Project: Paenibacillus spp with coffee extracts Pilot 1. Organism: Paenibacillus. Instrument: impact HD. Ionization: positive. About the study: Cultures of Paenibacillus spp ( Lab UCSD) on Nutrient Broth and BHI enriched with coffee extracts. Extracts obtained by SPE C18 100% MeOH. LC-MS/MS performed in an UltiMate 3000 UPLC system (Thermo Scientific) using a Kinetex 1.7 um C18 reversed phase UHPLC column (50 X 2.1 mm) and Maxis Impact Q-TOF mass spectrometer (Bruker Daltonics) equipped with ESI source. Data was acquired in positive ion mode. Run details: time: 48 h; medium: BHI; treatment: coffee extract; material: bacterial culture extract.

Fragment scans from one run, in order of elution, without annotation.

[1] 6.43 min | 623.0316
1. 540.004   100
2. 623.032   82
3. 477.986   42
4. 558.015   37
5. 393.965   29
6. 475.991   27
7. 455.981   23
8. 413.970   20
9. 415.967   16
10. 331.942   14
11. 541.006   12
12. 351.952   12
13. 289.930   11
14. 290.914   8
15. 457.978   7
16. 287.932   6
17. 311.935   6
18. 125.962   5
19. 373.956   5
20. 333.939   5
21. 291.924   5
22. 269.921   5
23. 395.959   5
24. 329.948   5
25. 353.947   5
26. 391.966   5
27. 349.954   5
28. 309.939   4

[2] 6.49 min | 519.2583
1. 519.260   100
2. 444.380   11
3. 184.864   11
4. 123.088   9
5. 517.472   8
6. 446.391   7
7. 252.858   4
8. 445.383   3
9. 242.834   3
10. 517.422   3
11. 447.397   3
12. 517.370   3
13. 379.328   3
14. 266.878   3
15. 140.048   2

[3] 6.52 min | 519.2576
1. 519.258   100
2. 184.866   23
3. 123.087   10
4. 517.463   7
5. 445.381   6
6. 104.958   5
7. 444.389   5
8. 446.389   5
9. 185.865   4
10. 517.330   4
11. 378.327   3
12. 90.942   3

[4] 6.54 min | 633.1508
1. 633.148   100
2. 184.867   6
3. 356.062   5
4. 301.047   4
5. 226.860   3
6. 631.477   3
7. 214.946   3
8. 266.881   3
9. 357.057   2
10. 223.046   2
11. 631.331   2
12. 355.067   2
13. 358.059   2
14. 252.860   2
15. 285.992   2
16. 224.047   2
17. 311.282   2

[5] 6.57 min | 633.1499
1. 633.151   100
2. 329.230   9
3. 356.060   4
4. 357.057   4
5. 355.061   3
6. 223.045   3
7. 299.053   2
8. 631.483   2
9. 300.053   2
10. 225.044   2
11. 301.042   2
12. 284.992   2
13. 172.953   2
14. 631.439   2
15. 224.039   2
16. 285.999   2
17. 361.014   2
18. 330.232   2
19. 358.055   1
20. 373.093   1
21. 283.036   1
22. 360.016   1
23. 493.369   1
24. 267.981   1
25. 70.025   1

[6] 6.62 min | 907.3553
1. 907.355   100
2. 515.194   1

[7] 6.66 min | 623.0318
1. 540.004   100
2. 623.031   91
3. 620.411   63
4. 477.984   42
5. 558.014   39
6. 620.912   36
7. 393.963   25
8. 475.989   24
9. 455.982   23
10. 413.970   16
11. 415.965   15
12. 331.942   13
13. 621.413   13
14. 541.005   11
15. 351.948   10
16. 289.931   10
17. 457.978   8
18. 269.920   7
19. 287.934   7
20. 333.939   7
21. 329.946   5
22. 353.944   5
23. 478.982   5
24. 391.968   5
25. 395.959   5
26. 373.956   5
27. 309.938   5
28. 291.926   5

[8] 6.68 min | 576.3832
1. 576.383   100
2. 251.133   4
3. 223.136   4
4. 326.202   3
5. 183.125   2
6. 574.447   2
7. 110.039   2
8. 519.257   2
9. 104.958   2
10. 573.458   1
11. 211.126   1
12. 413.258   1
13. 532.851   1
14. 229.138   1
15. 573.507   1
16. 184.868   1
17. 329.232   1
18. 166.066   1
19. 574.307   1
20. 327.202   1
21. 185.865   1

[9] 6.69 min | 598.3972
1. 598.397   100
2. 519.256   11
3. 228.965   5
4. 520.265   3
5. 184.866   3
6. 214.947   2
7. 554.365   2
8. 554.866   2
9. 158.936   2
10. 226.860   1
11. 283.256   1
12. 254.965   1
13. 596.274   1
14. 596.585   1
15. 240.950   1
16. 312.309   1
17. 340.352   1
18. 595.514   1
19. 104.960   1
20. 186.973   1

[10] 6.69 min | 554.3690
1. 554.369   100
2. 551.626   4
3. 326.195   3
4. 294.304   2
5. 184.865   2
6. 229.135   2
7. 393.374   2
8. 245.095   2
9. 186.974   1
10. 104.959   1
11. 552.284   1
12. 510.339   1
13. 280.285   1
14. 439.381   1
15. 394.377   1
16. 360.180   1
17. 550.633   1
18. 228.968   1
19. 80.911   1
20. 346.777   1
21. 242.836   1
22. 440.387   1
23. 551.460   1
24. 552.634   1
25. 295.305   1

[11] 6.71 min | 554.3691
1. 554.369   100
2. 551.630   7
3. 393.378   3
4. 184.867   3
5. 336.353   2
6. 413.260   2
7. 294.302   2
8. 245.097   2
9. 552.277   2
10. 326.197   1
11. 70.024   1
12. 280.289   1
13. 133.055   1
14. 552.474   1
15. 325.180   1
16. 254.968   1
17. 186.977   1
18. 439.387   1
19. 552.371   1
20. 346.775   1
21. 439.183   1
22. 552.640   1
23. 104.960   1
24. 421.368   1
25. 413.208   1
26. 360.191   1
27. 200.989   1
28. 176.990   1

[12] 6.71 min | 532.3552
1. 532.355   100
2. 458.393   4
3. 184.866   4
4. 229.138   3
5. 266.876   2
6. 363.168   2
7. 155.057   2
8. 123.084   1
9. 127.058   1
10. 346.783   1
11. 529.416   1
12. 104.961   1
13. 530.290   1
14. 307.094   1
15. 377.181   1
16. 495.296   1
17. 459.392   1

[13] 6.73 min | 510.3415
1. 510.340   100
2. 256.248   8
3. 184.866   6
4. 283.251   5
5. 508.576   4
6. 400.174   3
7. 252.858   2
8. 257.254   2
9. 104.958   2
10. 172.952   2
11. 508.363   2
12. 466.313   1
13. 507.329   1
14. 413.255   1

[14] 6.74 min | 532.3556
1. 532.355   100
2. 495.294   7
3. 184.865   5
4. 229.134   4
5. 458.390   4
6. 392.345   4
7. 123.086   4
8. 266.874   3
9. 186.973   3
10. 530.419   2
11. 155.057   2
12. 172.954   2
13. 104.957   2
14. 529.420   2
15. 363.161   1
16. 460.412   1
17. 148.897   1
18. 252.859   1
19. 282.275   1

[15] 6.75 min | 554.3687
1. 554.369   100
2. 551.629   10
3. 294.301   5
4. 439.381   4
5. 245.095   3
6. 552.270   3
7. 184.864   3
8. 552.630   3
9. 360.179   3
10. 263.122   3
11. 552.474   3
12. 413.258   2
13. 175.008   2
14. 439.194   2
15. 363.162   2
16. 254.968   2
17. 240.950   2
18. 326.202   2
19. 172.959   2
20. 393.375   2
21. 510.841   2
22. 214.946   1
23. 266.879   1
24. 550.623   1
25. 342.130   1
26. 202.952   1
27. 126.026   1
28. 200.929   1

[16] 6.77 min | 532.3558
1. 532.355   100
2. 184.865   15
3. 495.300   14
4. 458.398   11
5. 229.136   8
6. 266.880   6
7. 123.086   5
8. 228.964   4
9. 529.422   4
10. 363.167   4
11. 186.973   3
12. 155.059   3
13. 244.941   3
14. 459.403   3
15. 252.862   3
16. 282.264   3
17. 329.223   2
18. 473.394   2

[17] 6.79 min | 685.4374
1. 685.437   100
2. 230.096   2
3. 243.113   2
4. 519.260   1
5. 184.867   1
6. 620.317   1
7. 215.117   1
8. 683.426   1
9. 356.208   1
10. 683.293   1

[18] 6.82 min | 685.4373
1. 685.437   100
2. 184.866   3
3. 230.095   2
4. 519.255   1
5. 421.131   1
6. 243.119   1
7. 356.211   1
8. 229.137   1
9. 346.787   1

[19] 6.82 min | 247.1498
1. 124.057   100
2. 148.060   28
3. 165.089   14
4. 107.027   13
5. 83.024   7
6. 120.052   6
7. 125.062   4

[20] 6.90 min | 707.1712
1. 707.171   100
2. 357.060   3
3. 356.062   3
4. 299.050   2
5. 355.065   2
6. 301.047   2
7. 184.869   2
8. 358.058   2
9. 428.208   2
10. 361.015   2
11. 607.390   2
12. 284.996   1
13. 431.084   1
14. 360.018   1
15. 359.023   1
16. 300.071   1
17. 495.251   1
18. 228.967   1
19. 373.088   1
20. 300.043   1
21. 204.896   1
22. 214.958   1
23. 346.774   1
24. 172.952   1
25. 375.066   1
26. 104.959   1
27. 704.389   1
28. 266.891   1

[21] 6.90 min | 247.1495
1. 124.057   100
2. 148.061   19
3. 107.028   14
4. 165.087   10
5. 125.058   7
6. 83.024   5

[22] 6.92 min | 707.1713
1. 707.169   100
2. 355.057   2
3. 356.058   2
4. 184.866   2
5. 301.050   2
6. 495.260   2
7. 663.452   2
8. 431.081   2
9. 521.407   1
10. 223.044   1
11. 428.204   1
12. 357.060   1
13. 705.393   1
14. 228.965   1
15. 362.009   1
16. 266.877   1
17. 705.447   1
18. 214.946   1
19. 299.048   1
20. 284.994   1

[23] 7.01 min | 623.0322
1. 540.004   100
2. 623.033   81
3. 477.987   36
4. 558.014   35
5. 393.964   30
6. 475.990   26
7. 455.981   20
8. 415.966   16
9. 413.972   16
10. 331.943   13
11. 541.009   10
12. 351.950   9
13. 457.974   8
14. 184.867   8
15. 333.941   8
16. 269.921   8
17. 309.937   6
18. 290.910   6
19. 478.983   6
20. 311.940   5
21. 287.933   5
22. 267.926   5
23. 289.930   5
24. 373.960   5
25. 329.949   4
26. 285.939   4
27. 245.918   4
28. 125.962   4

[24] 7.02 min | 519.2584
1. 519.258   100
2. 184.867   12
3. 123.088   5
4. 104.961   5
5. 444.375   4
6. 446.400   3
7. 517.464   2
8. 252.856   2
9. 172.957   2
10. 137.030   2
11. 182.872   1
12. 517.340   1
13. 517.367   1

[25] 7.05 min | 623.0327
1. 540.005   100
2. 623.032   94
3. 477.984   43
4. 558.017   37
5. 393.964   32
6. 455.981   22
7. 475.990   16
8. 331.944   15
9. 413.968   15
10. 415.966   13
11. 541.005   11
12. 395.957   9
13. 351.951   9
14. 184.866   8
15. 373.953   7
16. 559.017   7
17. 290.914   7
18. 457.984   7
19. 125.963   7
20. 478.981   6
21. 287.930   6
22. 311.935   5
23. 269.921   5
24. 349.959   5
25. 289.929   5
26. 602.023   5
27. 621.422   5
28. 371.960   5

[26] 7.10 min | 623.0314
1. 540.002   100
2. 623.032   81
3. 477.984   40
4. 558.015   31
5. 475.988   27
6. 393.964   23
7. 455.981   20
8. 413.969   17
9. 415.969   14
10. 331.942   13
11. 541.002   12
12. 184.866   12
13. 289.931   11
14. 290.913   9
15. 351.951   9
16. 287.933   7
17. 269.921   7
18. 329.946   6
19. 373.953   6
20. 395.958   6
21. 478.985   6
22. 291.924   6
23. 248.964   5
24. 353.946   5
25. 457.987   5
26. 274.913   5
27. 416.959   4
28. 167.977   4

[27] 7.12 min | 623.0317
1. 540.003   100
2. 623.031   79
3. 477.983   35
4. 558.018   31
5. 475.989   28
6. 393.964   19
7. 413.969   14
8. 455.979   14
9. 415.964   13
10. 541.007   12
11. 184.865   12
12. 331.945   11
13. 351.955   8
14. 373.954   7
15. 478.982   7
16. 457.976   7
17. 395.954   6
18. 290.912   6
19. 559.021   6
20. 416.948   5
21. 333.941   5
22. 125.961   5
23. 329.944   5
24. 204.952   4
25. 371.954   4
26. 411.975   4
27. 494.002   4
28. 292.911   4

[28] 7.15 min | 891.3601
1. 891.360   100
2. 415.134   4
3. 416.143   2
4. 184.868   1
5. 383.225   1
6. 226.931   1
7. 499.204   1
8. 384.234   1
9. 519.257   1
10. 542.997   1
11. 268.984   1

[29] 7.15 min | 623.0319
1. 540.002   100
2. 623.029   76
3. 477.984   31
4. 558.014   25
5. 475.988   18
6. 393.962   17
7. 455.982   14
8. 415.966   13
9. 331.942   13
10. 413.970   8
11. 184.866   8
12. 269.924   7
13. 541.007   7
14. 351.950   6
15. 291.928   6
16. 457.978   6
17. 395.958   5
18. 333.938   5
19. 287.929   5
20. 289.930   5
21. 247.914   4
22. 125.961   4
23. 349.955   4
24. 212.894   4
25. 329.947   4
26. 373.954   4
27. 309.941   4
28. 620.415   4

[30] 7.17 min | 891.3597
1. 891.361   100
2. 415.136   5
3. 499.203   1
4. 416.133   1
5. 383.222   1
6. 186.978   1
7. 214.949   1
8. 889.479   1
9. 235.971   1
